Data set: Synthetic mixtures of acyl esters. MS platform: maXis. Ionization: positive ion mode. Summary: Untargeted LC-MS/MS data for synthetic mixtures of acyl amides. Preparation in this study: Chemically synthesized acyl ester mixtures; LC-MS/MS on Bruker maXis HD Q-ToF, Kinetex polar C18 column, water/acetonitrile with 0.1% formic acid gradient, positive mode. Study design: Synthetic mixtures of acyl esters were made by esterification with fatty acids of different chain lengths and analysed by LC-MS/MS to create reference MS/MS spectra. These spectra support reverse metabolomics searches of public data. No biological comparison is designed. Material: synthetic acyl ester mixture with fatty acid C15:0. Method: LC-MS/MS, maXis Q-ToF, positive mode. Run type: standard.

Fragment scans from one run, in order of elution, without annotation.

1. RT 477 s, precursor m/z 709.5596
+++ (above 33% of base peak):
709.5590
+ (below 8%):
467.3371, 707.4883

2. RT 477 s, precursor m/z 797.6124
+++ (above 33% of base peak):
797.6118
+ (below 8%):
795.5941

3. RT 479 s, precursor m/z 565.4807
+++ (above 33% of base peak):
565.4821
++ (8-33%):
324.3275, 338.3422, 352.3575
+ (below 8%):
226.2185, 237.1150, 282.2788, 308.2996, 309.2979, 310.3108, 311.3141, 325.3326, 329.3243, 342.3325, 353.3679, 356.3574, 562.4030, 563.3663

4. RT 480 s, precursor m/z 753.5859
+++ (above 33% of base peak):
753.5857

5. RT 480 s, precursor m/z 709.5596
+++ (above 33% of base peak):
709.5598

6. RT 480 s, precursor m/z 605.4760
+++ (above 33% of base peak):
605.4755
++ (8-33%):
363.2520
+ (below 8%):
151.1490, 181.1579, 209.1996, 247.2406, 265.2565, 283.2650, 349.2320, 364.2579, 407.3119, 421.3300, 435.3383, 603.4936

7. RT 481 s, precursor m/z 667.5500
+++ (above 33% of base peak):
665.5329, 667.5475
++ (8-33%):
664.4745

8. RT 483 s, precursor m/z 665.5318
+++ (above 33% of base peak):
665.5317
+ (below 8%):
269.2425, 662.5322, 663.4633

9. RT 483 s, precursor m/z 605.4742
+++ (above 33% of base peak):
605.4739
++ (8-33%):
363.2496
+ (below 8%):
265.2536, 311.1315, 364.2545, 407.3116, 421.3251, 435.3414, 603.4992

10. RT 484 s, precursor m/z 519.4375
+++ (above 33% of base peak):
517.3713
++ (8-33%):
282.2774
+ (below 8%):
149.1321, 209.1901, 268.2660, 517.3064, 519.4380

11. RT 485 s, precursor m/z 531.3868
+++ (above 33% of base peak):
531.3851
+ (below 8%):
529.3708

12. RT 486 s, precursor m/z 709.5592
+++ (above 33% of base peak):
709.5590

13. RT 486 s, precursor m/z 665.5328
+++ (above 33% of base peak):
665.5333
+ (below 8%):
269.2487, 424.3125, 663.4664

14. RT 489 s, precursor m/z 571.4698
+++ (above 33% of base peak):
571.4727
++ (8-33%):
330.2759, 345.2769
+ (below 8%):
346.2764

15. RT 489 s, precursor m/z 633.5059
+++ (above 33% of base peak):
633.5090
++ (8-33%):
631.4955
+ (below 8%):
391.2810, 421.3294, 435.3404, 436.3508, 449.3586, 463.3788, 464.3745

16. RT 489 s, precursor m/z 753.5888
+++ (above 33% of base peak):
511.3601, 753.5851
++ (8-33%):
751.5266
+ (below 8%):
469.3261, 497.3529, 498.3491, 512.3675, 750.5915

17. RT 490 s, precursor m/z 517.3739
+++ (above 33% of base peak):
517.3719
+ (below 8%):
269.2441, 515.3555

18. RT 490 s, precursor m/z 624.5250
+++ (above 33% of base peak):
624.5262
++ (8-33%):
621.5062, 622.0294, 622.5105
+ (below 8%):
265.2537, 299.2590, 540.0068, 558.0182, 621.4176

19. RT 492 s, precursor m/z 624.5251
+++ (above 33% of base peak):
624.5253
++ (8-33%):
621.5059, 622.0277, 622.5080
+ (below 8%):
540.0038

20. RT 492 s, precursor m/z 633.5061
+++ (above 33% of base peak):
633.5070
++ (8-33%):
351.2506, 631.5189
+ (below 8%):
352.2562, 379.2825, 391.2819, 421.3304, 477.3845, 491.4164, 631.3782

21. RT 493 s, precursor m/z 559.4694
+++ (above 33% of base peak):
559.4675
++ (8-33%):
347.2925
+ (below 8%):
235.1658, 269.2466, 348.2962, 517.4200, 557.4504

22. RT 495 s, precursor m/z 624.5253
+++ (above 33% of base peak):
621.5056, 622.0289, 622.5065, 624.5300
++ (8-33%):
265.2534
+ (below 8%):
149.1309, 150.0617, 153.1282, 157.1187, 163.1474, 167.1415, 181.1552, 247.2451, 279.1618, 283.2643, 540.0129, 558.0209, 621.4304

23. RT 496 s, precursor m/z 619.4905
+++ (above 33% of base peak):
619.4902
++ (8-33%):
377.2669
+ (below 8%):
353.3485, 378.2726, 379.2792, 407.3127, 421.3265, 435.3446, 449.3679, 475.9917, 477.9962, 540.0073, 558.0151, 617.4282, 617.5167

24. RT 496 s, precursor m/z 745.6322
+++ (above 33% of base peak):
745.6321
+ (below 8%):
421.3269, 517.4225

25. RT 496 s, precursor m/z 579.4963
+++ (above 33% of base peak):
579.4957
++ (8-33%):
352.3567
+ (below 8%):
308.2982, 322.3101, 324.3269, 338.3396, 576.4144, 577.4170

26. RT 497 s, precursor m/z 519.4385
+++ (above 33% of base peak):
517.3704, 519.4376
+ (below 8%):
282.2793, 299.0630

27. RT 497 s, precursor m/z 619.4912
+++ (above 33% of base peak):
619.4910
++ (8-33%):
377.2682
+ (below 8%):
251.2406, 363.2524, 378.2681, 379.2789, 407.3083, 421.3205, 435.3379, 455.9875, 477.9878, 540.0128, 617.4224, 617.5020

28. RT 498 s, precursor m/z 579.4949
+++ (above 33% of base peak):
579.4960
+ (below 8%):
240.2310, 308.2954, 310.3091, 324.3237, 338.3413, 342.3372, 352.3563, 576.4165, 577.3921

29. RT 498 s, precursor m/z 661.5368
+++ (above 33% of base peak):
661.5361
++ (8-33%):
505.4207, 519.4347, 659.5179
+ (below 8%):
419.3122

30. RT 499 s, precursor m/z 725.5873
+++ (above 33% of base peak):
725.5902
++ (8-33%):
723.5746
+ (below 8%):
467.3311, 723.4867

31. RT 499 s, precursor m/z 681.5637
+++ (above 33% of base peak):
681.5612
+ (below 8%):
678.4822, 679.4548, 679.5282

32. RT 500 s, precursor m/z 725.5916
+++ (above 33% of base peak):
723.5787, 725.5904
+ (below 8%):
467.3320, 722.4968, 723.4843

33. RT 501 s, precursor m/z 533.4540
+++ (above 33% of base peak):
531.3872
++ (8-33%):
245.2292, 263.2340, 533.4614

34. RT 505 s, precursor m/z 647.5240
+++ (above 33% of base peak):
647.5236
++ (8-33%):
645.5062
+ (below 8%):
391.2806, 405.3016, 435.3506, 449.3627, 463.3825, 528.6702

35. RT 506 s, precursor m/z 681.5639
+++ (above 33% of base peak):
681.5630
++ (8-33%):
679.5490
+ (below 8%):
437.3264, 678.4897, 679.4672

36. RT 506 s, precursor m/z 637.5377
+++ (above 33% of base peak):
637.5385
++ (8-33%):
426.4294
+ (below 8%):
408.4164, 427.4331, 634.4512, 635.4219, 635.5272

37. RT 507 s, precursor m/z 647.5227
+++ (above 33% of base peak):
647.5206
++ (8-33%):
645.5034
+ (below 8%):
435.3467

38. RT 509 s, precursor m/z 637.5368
+++ (above 33% of base peak):
637.5386
++ (8-33%):
426.4337
+ (below 8%):
408.4172, 427.4379, 634.4587, 634.5085, 635.4247, 635.5209

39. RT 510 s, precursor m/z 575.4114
+++ (above 33% of base peak):
573.4873, 575.4116
++ (8-33%):
336.3245
+ (below 8%):
347.2932, 572.4996, 573.3751

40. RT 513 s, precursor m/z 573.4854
+++ (above 33% of base peak):
573.4857
++ (8-33%):
347.2935

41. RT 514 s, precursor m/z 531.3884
+++ (above 33% of base peak):
531.3882
+ (below 8%):
489.4538, 490.4567

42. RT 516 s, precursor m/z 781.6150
+++ (above 33% of base peak):
781.6176
++ (8-33%):
779.5978
+ (below 8%):
537.3739

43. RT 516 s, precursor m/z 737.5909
+++ (above 33% of base peak):
737.5895
+ (below 8%):
735.4838

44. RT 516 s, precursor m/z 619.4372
+++ (above 33% of base peak):
619.4367
++ (8-33%):
540.0107
+ (below 8%):
252.0389, 617.4218

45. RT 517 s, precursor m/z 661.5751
+++ (above 33% of base peak):
659.5234
++ (8-33%):
433.3308
+ (below 8%):
249.1127, 419.3080, 447.3391

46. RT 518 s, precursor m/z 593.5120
+++ (above 33% of base peak):
593.5103
+ (below 8%):
237.1122, 324.3264, 338.3345, 339.3430, 356.3538, 590.4263, 590.5372, 591.3648, 591.4074

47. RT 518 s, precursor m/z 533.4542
+++ (above 33% of base peak):
531.3857, 533.4534
+ (below 8%):
309.1225

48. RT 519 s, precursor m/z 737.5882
+++ (above 33% of base peak):
737.5898
+ (below 8%):
493.3481, 495.3622, 734.5730, 735.5739

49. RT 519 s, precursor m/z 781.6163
+++ (above 33% of base peak):
779.6008, 781.6158
++ (8-33%):
537.3782, 538.3834
+ (below 8%):
539.3821, 779.5025

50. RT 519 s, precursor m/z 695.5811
+++ (above 33% of base peak):
695.5800
++ (8-33%):
693.4760, 693.5610
+ (below 8%):
409.2993, 451.3303

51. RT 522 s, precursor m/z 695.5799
+++ (above 33% of base peak):
693.5639, 695.5803
++ (8-33%):
693.4736
+ (below 8%):
451.3296

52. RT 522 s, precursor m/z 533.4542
+++ (above 33% of base peak):
531.3872, 533.4540
+ (below 8%):
296.2964, 531.2934, 531.3354

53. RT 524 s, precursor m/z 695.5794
+++ (above 33% of base peak):
693.5641, 695.5792
++ (8-33%):
693.4773
+ (below 8%):
451.3366, 693.3916

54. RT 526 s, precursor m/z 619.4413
+++ (above 33% of base peak):
619.4379
++ (8-33%):
617.4413
+ (below 8%):
392.3941, 393.9607, 477.9924, 540.0104, 616.5533, 617.5028

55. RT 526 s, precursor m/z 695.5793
+++ (above 33% of base peak):
693.5648, 695.5801
+ (below 8%):
451.3394, 693.4723

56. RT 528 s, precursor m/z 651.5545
+++ (above 33% of base peak):
651.5552
+ (below 8%):
181.0786, 235.0926, 277.1384, 281.1404, 310.3114, 648.4584, 648.5256, 649.4561, 649.5276

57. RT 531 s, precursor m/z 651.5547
+++ (above 33% of base peak):
651.5530
++ (8-33%):
649.4511
+ (below 8%):
310.3140, 406.3184, 648.5289, 649.3688, 649.5320

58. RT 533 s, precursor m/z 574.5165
+++ (above 33% of base peak):
332.2924, 574.5155
++ (8-33%):
240.2285, 308.2954, 333.2990

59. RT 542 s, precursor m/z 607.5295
+++ (above 33% of base peak):
607.5286
++ (8-33%):
605.4259
+ (below 8%):
183.0602, 338.3440, 352.3580, 604.5625

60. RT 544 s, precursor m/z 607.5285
+++ (above 33% of base peak):
607.5287
++ (8-33%):
605.4220
+ (below 8%):
352.3554

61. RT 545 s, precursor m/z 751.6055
+++ (above 33% of base peak):
751.6069
+ (below 8%):
509.3766, 748.5709

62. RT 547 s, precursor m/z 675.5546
+++ (above 33% of base peak):
675.5526
++ (8-33%):
673.5411
+ (below 8%):
477.3906

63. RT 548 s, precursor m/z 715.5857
+++ (above 33% of base peak):
473.3600, 715.5850
++ (8-33%):
545.4556, 546.4592
+ (below 8%):
303.2383, 474.3630, 713.4402

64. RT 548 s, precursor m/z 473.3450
+++ (above 33% of base peak):
473.3444
+ (below 8%):
471.3558

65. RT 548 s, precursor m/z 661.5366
+++ (above 33% of base peak):
661.5389
+ (below 8%):
255.1190, 491.4056, 495.2805, 659.5215

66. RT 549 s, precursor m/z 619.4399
+++ (above 33% of base peak):
619.4358
++ (8-33%):
350.3436, 540.0016
+ (below 8%):
198.1846, 245.2271, 265.2505, 351.3457, 413.9772, 477.9873, 616.4963, 617.4230, 617.4879

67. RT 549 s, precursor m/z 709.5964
+++ (above 33% of base peak):
707.5791, 709.5931
++ (8-33%):
465.3555, 707.4942
+ (below 8%):
181.0818, 205.0882, 277.1404, 293.1344, 451.3382, 452.3478, 466.3579, 706.5629

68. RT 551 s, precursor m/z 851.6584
+++ (above 33% of base peak):
851.6605
++ (8-33%):
609.4304
+ (below 8%):
610.4413, 849.6122

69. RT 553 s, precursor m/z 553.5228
+++ (above 33% of base peak):
282.2796, 296.2950, 550.6284, 551.6323
++ (8-33%):
153.1282, 219.2094, 225.2211, 237.2229, 243.2314, 283.2841, 297.2978, 300.2925, 314.3043
+ (below 8%):
149.1303, 156.1367, 163.1493, 181.0850, 239.2397

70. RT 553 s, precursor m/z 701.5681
+++ (above 33% of base peak):
701.5712
++ (8-33%):
461.3655, 505.4220
+ (below 8%):
197.0791, 267.1224, 379.2812, 433.3271, 475.3727, 489.4026, 519.4362, 520.4315

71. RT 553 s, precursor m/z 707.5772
+++ (above 33% of base peak):
707.5808
++ (8-33%):
704.5904
+ (below 8%):
423.3037, 451.3444, 461.3587, 465.3573, 506.4143, 703.5789, 705.4783, 705.5706, 705.6030

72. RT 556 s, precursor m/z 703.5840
+++ (above 33% of base peak):
701.5697, 703.5864
+ (below 8%):
451.3463, 461.3604, 465.3630, 505.4272, 506.4301, 519.4397, 547.4640

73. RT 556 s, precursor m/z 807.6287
+++ (above 33% of base peak):
807.6310
++ (8-33%):
565.4103, 566.4048
+ (below 8%):
567.4266, 805.6584

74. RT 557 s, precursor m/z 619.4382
+++ (above 33% of base peak):
619.4358
++ (8-33%):
540.0014, 558.0187
+ (below 8%):
350.3410, 393.9720
